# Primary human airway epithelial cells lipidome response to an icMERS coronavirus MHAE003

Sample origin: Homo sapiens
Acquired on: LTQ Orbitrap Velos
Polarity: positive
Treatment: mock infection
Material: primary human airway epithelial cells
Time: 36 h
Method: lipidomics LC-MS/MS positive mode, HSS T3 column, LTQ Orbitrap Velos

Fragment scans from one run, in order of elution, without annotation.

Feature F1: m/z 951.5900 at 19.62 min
251.0045:87;252.0573:36;252.9925:10;307.0944:127;308.1000:88;309.1083:31;363.1351:504;364.1742:483;365.1463:172;419.2562:392;420.2516:522;421.2127:223;474.4105:25;475.3491:562;476.3328:999;477.3156:536;478.2408:16;519.3972:13;890.7529:12;933.7659:12

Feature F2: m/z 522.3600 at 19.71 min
184.0473:999;410.3730:16;419.2400:11;420.2828:58;421.2883:126;422.4001:16;459.3223:25;462.4879:19;475.4379:35;476.4118:272;477.3646:933;478.3780:14;503.7787:50;504.4225:926;505.4028:40

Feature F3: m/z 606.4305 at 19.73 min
184.1823:874;265.2812:117;365.3786:60;465.4364:134;466.4763:325;467.5114:218;476.5240:89;477.5752:140;478.5754:112;492.4974:108;493.5198:830;494.4675:999;521.4555:67;522.4941:64;534.4709:63;543.5079:86;546.6835:63;548.6258:130;550.3185:123;551.3563:160;561.5410:128;571.5737:71;574.4991:149;587.5949:99;588.5698:820;589.5487:249;594.9994:158;597.7054:114

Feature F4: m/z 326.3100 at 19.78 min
95.0855:17;97.1011:18;109.1012:16;111.1167:11;123.1167:11;284.2946:112;298.3102:999

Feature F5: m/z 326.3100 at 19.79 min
114.1289:13;171.1629:13;183.0454:80;242.1988:18;266.2679:24;267.2557:52;268.2317:11;269.2332:20;270.1526:29;273.3124:11;281.3267:11;284.2844:104;290.3443:17;291.2828:48;294.3118:14;298.3233:999;308.2684:257;309.2795:519;310.1374:11

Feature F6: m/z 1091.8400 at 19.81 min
400.3763:31;421.5008:37;519.4675:75;530.5966:33;533.5782:47;538.8398:47;543.5903:37;585.4399:32;615.7091:699;616.6779:999;617.7198:879;618.5117:61;629.6847:63;640.4685:32;897.7651:44;933.6425:131;948.7300:47;949.7030:85;953.7390:62;959.8285:60;993.6589:51;1028.9662:46;1031.6927:61;1033.5634:65;1047.7734:32;1055.8220:115;1056.9368:35;1073.7948:71

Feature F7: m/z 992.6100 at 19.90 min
104.1069:869;105.1101:99;106.9175:18;136.9300:17;184.0731:999;185.0765:132;219.7760:15;266.8122:16;363.1573:29;410.2261:22;452.8964:16;452.9232:16;478.3276:130;479.3325:95;496.3389:624;497.3417:625;521.1877:19;820.5007:18;964.5702:18

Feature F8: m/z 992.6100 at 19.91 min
271.0342:11;459.4364:22;478.3680:180;479.3556:150;496.3656:933;497.3873:999;498.3904:12;510.4396:67;511.4369:89;512.3611:12;518.3973:157;599.5057:243;600.4803:360;685.6566:10;915.6638:16;933.8082:24;943.8651:12;957.7778:15;974.7086:52

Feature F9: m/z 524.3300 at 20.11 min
184.0924:999;185.0745:108;186.1058:65;195.1463:13;411.3398:51;412.4218:39;423.4170:23;440.3807:101;461.4055:20;464.4575:10;468.3898:62;478.5229:13;479.4567:32;489.4171:14;492.4795:12;496.4426:116;505.6000:34;506.4552:392;507.4369:93

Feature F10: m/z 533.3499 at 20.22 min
138.0770:12;141.0470:11;333.3511:13;334.3138:11;364.3221:18;391.3503:102;392.3113:999;393.2793:64;394.3251:16;411.3630:11;420.3275:38;421.3823:64;430.2878:11;447.3551:19;457.4099:10;470.3569:25;472.5243:16;475.4554:16;477.2202:129;487.6640:12;488.3077:21;497.5714:10;515.3682:120;516.4404:51;524.8954:14

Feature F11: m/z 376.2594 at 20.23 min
95.1135:32;123.0578:83;149.0219:63;151.1394:34;209.2184:51;222.2440:78;236.2605:40;237.1926:33;250.1968:42;263.2596:39;274.2342:59;278.2624:34;292.2598:117;293.1552:291;299.2457:33;302.2663:117;306.2470:37;313.3077:33;316.2251:91;318.3136:52;319.2946:34;320.3096:111;331.2638:87;335.3324:50;344.3146:57;357.3557:64;358.3358:999;359.3018:218

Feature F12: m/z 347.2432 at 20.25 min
109.0496:21;113.0427:27;123.1306:27;137.1285:22;149.0335:43;165.1962:22;179.1072:27;189.1729:20;191.1214:33;193.0811:30;207.1447:46;217.1400:43;221.1183:23;225.1262:52;231.2165:20;233.2384:22;235.0841:247;247.1963:22;249.2498:21;263.2394:33;289.2184:51;291.1165:999;301.3155:22;311.3262:41;319.2747:38;328.3041:57;329.2627:438;330.3217:52

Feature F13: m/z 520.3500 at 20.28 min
104.1073:18;307.1089:56;363.1717:999;419.2343:943;461.2560:25;475.2973:288

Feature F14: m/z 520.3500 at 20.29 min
419.2518:157;461.4716:12;462.4881:14;474.0092:17;475.3429:999;476.0757:43;502.5838:16;503.4135:17

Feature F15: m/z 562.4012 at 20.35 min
231.2585:124;304.3235:120;317.2572:95;365.4223:99;389.3418:109;407.4122:210;419.4028:114;450.3624:898;454.8680:107;463.3860:140;475.4096:390;481.4157:166;488.7396:133;489.4558:122;499.4393:263;501.1386:139;504.4546:209;505.6143:89;515.4869:143;516.6050:180;517.4501:212;518.4429:94;527.4211:101;544.3330:999;545.4241:589;550.6587:99;552.9897:146;553.8928:108

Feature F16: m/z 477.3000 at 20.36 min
102.1278:235;126.0288:69;137.1028:73;149.0598:89;183.9154:81;223.8517:82;239.1064:151;308.1113:254;309.1175:126;328.9433:83;363.1707:105;364.1747:593;364.2798:411;365.1779:999;404.6633:87;421.2441:115;429.5022:97;434.2354:137;459.3780:93

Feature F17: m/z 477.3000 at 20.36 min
322.3165:10;363.2754:24;364.2482:123;365.2130:110;419.3344:50;420.2899:332;421.2627:999;422.0410:22;459.4595:59;461.4689:10

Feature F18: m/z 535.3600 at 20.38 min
184.0323:24;363.3467:20;379.3273:19;392.4097:22;393.3193:30;394.3948:83;395.3560:23;419.3350:28;422.3073:118;423.3235:55;448.3365:68;461.5344:29;471.3893:19;475.3045:999;476.4178:78;477.5218:46;478.6715:22;479.3275:53;489.3749:50;490.4193:75;493.2859:72;499.5881:49;500.4669:20;503.4791:34;516.5093:67;517.4548:291;518.4149:43;526.7377:22

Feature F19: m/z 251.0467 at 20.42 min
57.0063:53;95.1250:55;111.1005:72;112.9916:39;124.1621:60;131.0256:44;135.1153:41;137.0964:111;138.0581:47;149.1666:166;151.1587:65;153.1096:108;154.1630:285;163.0200:66;165.1824:94;167.1449:281;168.1507:40;177.1754:117;179.0017:173;191.1261:42;193.2224:155;194.1847:126;209.1737:51;222.1984:32;223.2437:63;232.1967:60;233.2292:999;234.0331:148

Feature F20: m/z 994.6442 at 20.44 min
253.2320:21;310.3295:23;325.2286:25;437.3948:38;476.4574:30;519.3829:883;520.3066:999;556.3246:46;571.6239:34;645.0027:22;758.8589:20;763.7760:23;777.7401:23;783.5187:35;837.7489:59;855.9766:22;864.8770:45;875.6870:25;897.6193:25;913.7104:47;933.7802:141;938.6019:44;939.6304:22;952.5344:22;960.0474:32;962.7832:62;976.7125:76;977.8433:33

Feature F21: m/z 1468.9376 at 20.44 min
679.4496:42;933.6461:60;988.9243:131;993.6782:564;994.8125:999;995.6765:214;1012.8300:305;1309.8682:27;1408.0928:46;1413.0298:42

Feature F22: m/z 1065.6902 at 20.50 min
375.3619:235;385.4313:158;390.2520:153;451.3535:119;569.6323:222;589.7750:214;590.6111:173;592.2305:346;782.2211:240;825.7251:111;841.9257:280;867.8790:113;885.8265:229;892.8340:183;894.9449:275;920.9026:146;965.8549:227;967.6683:162;1002.7883:340;1004.6475:126;1005.6176:229;1007.7866:375;1020.9108:119;1021.8318:128;1029.8412:255;1033.9801:232;1047.8682:999;1048.7019:121

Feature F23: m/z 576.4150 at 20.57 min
184.0724:128;184.9396:71;281.2059:67;391.2892:306;437.4322:112;463.3906:439;464.4357:454;471.5141:56;475.3198:151;476.3614:156;477.3122:282;495.4855:68;513.5488:129;516.3907:61;517.3968:297;518.4245:167;520.0872:92;521.2100:206;530.4545:99;531.4687:152;540.6260:61;541.4637:87;552.3498:59;557.4394:149;558.4181:999;559.3551:375;565.0445:131;567.8501:131

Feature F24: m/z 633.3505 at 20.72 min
100.0757:54;115.0390:26;123.1167:240;124.1118:14;136.0523:210;159.0650:37;176.0915:42;182.1535:24;202.1072:34;216.1229:999;218.1304:52;242.1385:42;298.2012:37;353.2426:17;356.2303:26;379.2000:19;383.2534:132;419.2304:619;445.2462:30;501.3096:16;539.3321:40;567.3636:26;570.3508:80;597.3745:79;633.3510:704

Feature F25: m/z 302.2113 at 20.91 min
83.0157:185;119.1532:235;136.9009:456;145.1716:149;146.1230:175;170.1792:158;175.1946:210;180.2030:241;182.1908:238;189.1414:215;190.2199:156;201.2260:345;203.9236:199;209.7775:175;217.1484:621;218.1745:811;227.2392:125;229.1537:148;231.2712:378;232.2260:314;243.3090:123;245.2881:494;256.2427:999;264.8640:164;266.1499:155;269.8092:143;275.2704:713;294.8825:129

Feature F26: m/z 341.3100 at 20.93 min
109.1432:72;113.0828:44;121.0352:36;123.1459:69;137.1534:44;149.0943:152;151.1016:37;169.0884:44;183.2120:48;184.1110:32;197.1954:55;201.1818:46;212.1254:33;219.1820:160;229.2221:43;257.2857:93;265.3255:70;267.3120:158;271.1616:317;281.2192:208;285.2066:438;285.8876:43;295.2768:151;298.3240:405;305.3334:64;313.3456:287;323.2610:999;324.3243:233

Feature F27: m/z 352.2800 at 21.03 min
128.0832:57;149.1471:16;156.2008:15;163.0965:999;194.2120:30;196.1385:14;198.2206:21;208.1112:139;212.1094:29;223.2263:24;224.2298:75;226.1295:53;230.1909:27;240.2386:79;254.1566:14;292.2419:21;293.2725:21;294.3016:22;296.3516:17;307.3331:24;316.2693:23;317.3291:27;320.2959:17;324.3256:38;333.4026:25;334.3060:411;335.3065:446;336.1313:14

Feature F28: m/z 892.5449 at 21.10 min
229.1443:186;270.2500:124;271.0948:868;271.6965:42;283.2787:74;309.2308:67;343.2405:81;384.9794:190;403.2070:50;457.4577:137;459.3904:55;499.2863:61;517.4631:48;544.4407:73;571.2847:100;573.4224:53;613.3163:61;678.6129:44;679.5824:999;685.6034:48;687.5457:66;727.6013:39;729.4935:46;801.5074:74;842.7189:66;843.6028:284;874.7150:96;875.6952:193

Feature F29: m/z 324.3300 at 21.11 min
86.0544:232;109.0876:41;123.0994:46;135.1345:32;139.1349:38;150.1010:31;156.1531:39;165.0865:76;166.1584:49;181.1630:39;212.2437:204;222.1687:45;232.2839:33;240.2742:290;247.1885:39;249.2934:88;254.2858:227;265.3215:150;267.2896:48;269.1507:35;279.1956:168;283.2052:45;289.3474:139;296.2759:317;305.3780:88;306.3637:999;307.3357:363;309.3209:54

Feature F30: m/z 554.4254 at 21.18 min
164.0186:12;255.2652:203;413.3339:27;431.3857:11;491.4706:13;508.3682:21;511.3360:205;535.5856:12;537.4242:999;538.0970:39

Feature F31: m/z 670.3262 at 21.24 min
255.2297:255;281.3195:95;309.3662:46;405.3754:28;557.6194:47;558.4999:52;571.6635:31;572.6365:36;581.5588:32;593.4630:28;597.4694:58;607.5486:60;610.5298:97;611.4871:225;612.5579:88;614.4689:30;621.5078:52;624.6717:31;625.6160:61;634.6549:28;635.6855:38;636.5043:89;637.4475:27;638.4696:53;651.9232:110;652.6417:597;653.4822:999;654.5642:35

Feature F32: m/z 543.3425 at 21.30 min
215.1182:396;283.2807:724;284.2513:180;349.4058:114;365.2882:107;403.2160:119;421.2878:107;430.4610:113;458.3181:98;467.5094:102;469.4978:216;479.4713:178;480.5547:215;482.4764:121;483.4553:172;484.5809:99;485.5295:397;486.5222:98;487.4220:351;497.4440:196;498.4706:145;499.3540:99;507.3931:94;511.4197:151;524.5085:241;525.4927:999;526.4753:388;531.4962:164

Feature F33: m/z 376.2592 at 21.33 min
113.0401:65;149.0864:118;159.0912:104;177.1256:98;205.1628:203;223.1287:72;224.1859:84;233.1182:589;236.1852:101;247.1469:292;261.3014:78;291.1931:72;292.2754:162;293.1723:243;299.1988:210;302.2102:122;303.2043:139;316.2564:73;319.3363:76;320.3992:77;331.2885:65;334.8538:815;340.3700:68;341.2621:62;348.4127:166;357.3266:147;358.3008:999;359.3562:189

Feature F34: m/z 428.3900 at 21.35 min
102.9650:44;209.1584:33;214.1631:51;267.2333:49;269.2969:34;270.1805:75;271.2295:26;285.1410:406;314.2978:40;316.3065:26;319.0804:59;323.3897:28;341.1637:55;347.3946:40;365.2887:422;366.2527:33;368.3336:58;369.3110:47;370.3867:50;372.1566:91;382.4189:164;383.3621:999;384.3552:27;392.4330:55;393.3911:50;410.3227:419;411.3427:411;419.6850:25

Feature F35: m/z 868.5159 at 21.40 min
202.0388:62;216.0595:310;242.1438:12;298.1707:156;324.2551:119;331.1726:15;367.2863:16;371.2311:999;397.2881:43;406.3230:22;416.2560:54;453.3047:276;499.3297:365;500.2773:13;538.4158:33;571.4657:131;581.4445:329;614.4243:21;654.4790:596;680.6327:17;683.7402:13;693.5009:45;699.5507:79;736.5671:148;781.7594:15;821.6062:304;850.7126:29;851.6401:23

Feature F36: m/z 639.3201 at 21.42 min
369.2548:105;433.2343:37;527.3013:17;555.3899:12;582.5975:12;583.3705:173;611.4056:999;612.2373:43;621.3508:53

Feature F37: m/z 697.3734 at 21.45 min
103.0390:188;111.0444:35;111.1048:32;125.9668:31;135.0621:39;140.1436:42;151.0312:34;165.1259:41;255.2315:474;256.2345:181;269.2484:46;270.2502:54;299.1251:31;341.6668:33;369.1814:397;377.0778:44;433.1534:113;514.3854:38;577.5234:40;583.2576:182;589.7551:33;605.7991:35;611.3250:671;621.3187:76;639.3199:999;679.1010:32;679.1468:32;697.3694:255

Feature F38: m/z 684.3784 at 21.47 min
133.1012:22;179.0618:40;181.0260:48;189.1635:23;197.0724:48;235.1245:60;243.1503:13;253.1352:40;271.1456:21;283.1095:24;297.1251:19;313.1201:53;321.0298:13;331.1300:22;341.0178:13;353.1885:15;355.0693:22;359.0285:41;369.1824:590;377.0911:60;387.1932:44;433.1537:170;527.1957:55;555.2634:55;583.2579:246;611.3260:821;621.3110:64;639.3207:999

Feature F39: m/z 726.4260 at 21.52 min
97.1224:47;141.8512:43;181.0253:55;184.0730:159;208.9568:47;369.1838:505;378.1441:48;387.1907:73;421.1885:63;433.1521:87;583.2572:245;611.3257:699;621.3092:55;639.3206:999;673.6396:60;692.8025:51;702.1881:52;726.4313:184

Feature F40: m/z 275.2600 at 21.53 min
95.0856:13;107.0702:62;109.1010:27;111.1169:49;121.1013:18;135.0803:70;135.1164:25;149.0595:364;149.0962:21;149.1324:19;151.0754:33;153.1273:17;163.1116:23;163.1479:19;165.0912:23;175.1115:14;177.0907:93;177.1640:23;187.1113:18;189.1270:25;191.1065:999;191.1361:13;191.1769:33;201.1265:26;205.1218:59;215.1423:14;219.1377:32;257.1898:99

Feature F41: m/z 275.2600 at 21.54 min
85.0491:13;89.0452:241;107.0760:999;109.1146:19;113.0391:10;135.0567:42;149.0749:103;151.0907:22;153.1366:23;163.2011:37;165.0936:29;179.1922:13;189.1768:40;191.1358:559;191.9085:18;193.1423:11;201.1952:13;203.1102:31;205.1658:62;215.2408:12;217.2077:19;219.1517:61;233.2810:14;247.2903:16;257.2184:283

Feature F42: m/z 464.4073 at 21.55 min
156.0935:13;169.1435:11;197.1507:54;223.1562:16;263.2410:12;301.1641:11;309.2659:329;310.2006:15;335.2677:29;346.3202:11;351.3499:22;352.2994:999;353.2752:42;401.3305:11;404.3594:22;406.3182:16;408.3900:21;418.4708:12;419.4454:25;428.4583:28;429.3472:70;432.4609:24;445.4027:36;446.3711:177;447.3785:90;455.6556:24

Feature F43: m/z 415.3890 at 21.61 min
142.1326:157;193.1615:39;209.1451:27;210.2177:240;212.2290:162;224.2404:118;226.2350:136;238.1967:26;240.2608:30;289.2288:31;293.2589:89;317.3959:41;334.3828:117;335.3474:351;336.3725:501;337.3088:24;352.3845:999;353.2876:25;355.3993:34;359.2937:130;369.3605:49;370.3848:39;379.3827:36;380.4474:30;387.3742:24;396.3917:33;397.3676:429;398.3431:57

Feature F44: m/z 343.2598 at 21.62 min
96.1258:16;98.0727:53;109.1394:12;121.1133:20;124.1243:11;138.1007:999;139.0858:122;140.0901:23;171.0730:64;185.1058:625;203.1785:24;214.2047:55;217.1446:13;231.1162:19;240.1691:12;259.1922:27;269.2951:11;273.2180:17;286.2741:12;287.1581:42;296.3261:17;297.2839:13;298.2919:13;299.3434:14;301.2762:15;307.2980:12;325.3183:308;326.0607:25

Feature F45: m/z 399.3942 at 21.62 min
149.0817:35;199.1230:142;217.1598:34;233.1545:33;245.1928:37;255.2499:160;273.1106:84;277.2879:50;296.2509:42;297.3654:54;299.1646:999;301.2328:32;325.3663:35;336.3320:752;337.0769:75;339.3000:138;340.3950:50;341.3400:122;343.1293:150;353.2754:98;354.4298:94;355.3955:49;363.3816:80;371.3400:38;380.1993:29;381.3791:759;382.4104:95;399.3914:183

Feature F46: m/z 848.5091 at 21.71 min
210.1363:999;210.9442:14;283.3279:24;302.3463:11;309.2520:13;329.2997:11;547.4321:11;635.5645:19;639.3491:395;663.7083:73;735.6271:14;736.7958:15;761.6409:12;763.3392:17;772.5419:13;788.6268:16;802.4667:35;807.6057:12;813.5370:19;816.1477:15;830.6298:97;831.6976:126

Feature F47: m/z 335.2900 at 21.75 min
81.0890:50;95.0927:63;109.1181:80;123.1032:110;137.1131:66;149.1917:66;151.1147:57;165.1270:76;179.1536:55;191.1336:36;195.1422:49;207.2399:48;209.1487:47;219.2360:42;221.1996:52;235.2384:46;237.1872:55;251.2769:71;261.1942:37;265.2074:61;275.2977:34;279.2433:97;289.3110:72;299.2809:133;301.2484:47;307.3198:77;317.2962:999;318.2809:97

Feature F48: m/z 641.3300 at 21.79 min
117.0099:90;133.1011:61;144.1016:82;181.0257:248;182.0290:104;197.0720:77;216.1228:54;243.1498:63;244.1543:63;313.1197:74;314.1230:87;315.1254:48;332.1343:58;369.1820:330;370.1853:633;371.1878:573;377.0901:64;378.0945:81;379.0967:67;434.1567:115;435.1589:131;529.2007:69;557.2684:166;584.2588:53;585.2627:199;613.3319:999;623.3152:54;641.3281:227

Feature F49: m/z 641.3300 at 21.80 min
216.0751:11;369.2283:27;370.1918:37;371.2247:50;427.2978:15;434.2990:13;435.2610:23;509.5025:10;528.5065:10;529.4171:17;557.5203:11;565.5494:33;581.5370:26;583.5455:24;584.4667:38;585.3488:134;595.3722:11;596.4692:65;609.4758:13;611.5873:34;612.4496:60;613.4319:999;614.4698:20;623.3979:118;624.5199:22

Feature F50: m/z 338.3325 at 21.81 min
121.1410:13;123.1119:17;125.1055:14;137.1090:13;155.1610:11;165.1218:26;183.1902:11;195.1630:45;227.2461:11;237.2519:37;247.3026:18;253.2292:21;255.2361:11;265.3242:29;271.2877:33;275.3037:19;279.3074:31;281.3169:25;283.1761:838;283.8191:64;293.2940:439;294.2407:12;297.2718:14;303.2219:67;310.1702:21;311.3345:16;321.2941:999;322.3304:66

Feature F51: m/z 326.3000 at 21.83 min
95.0856:23;97.1012:13;109.1012:22;123.1170:16;200.1642:19;214.1800:11;266.2848:23;267.2682:42;284.2948:153;298.3105:999;308.2938:29
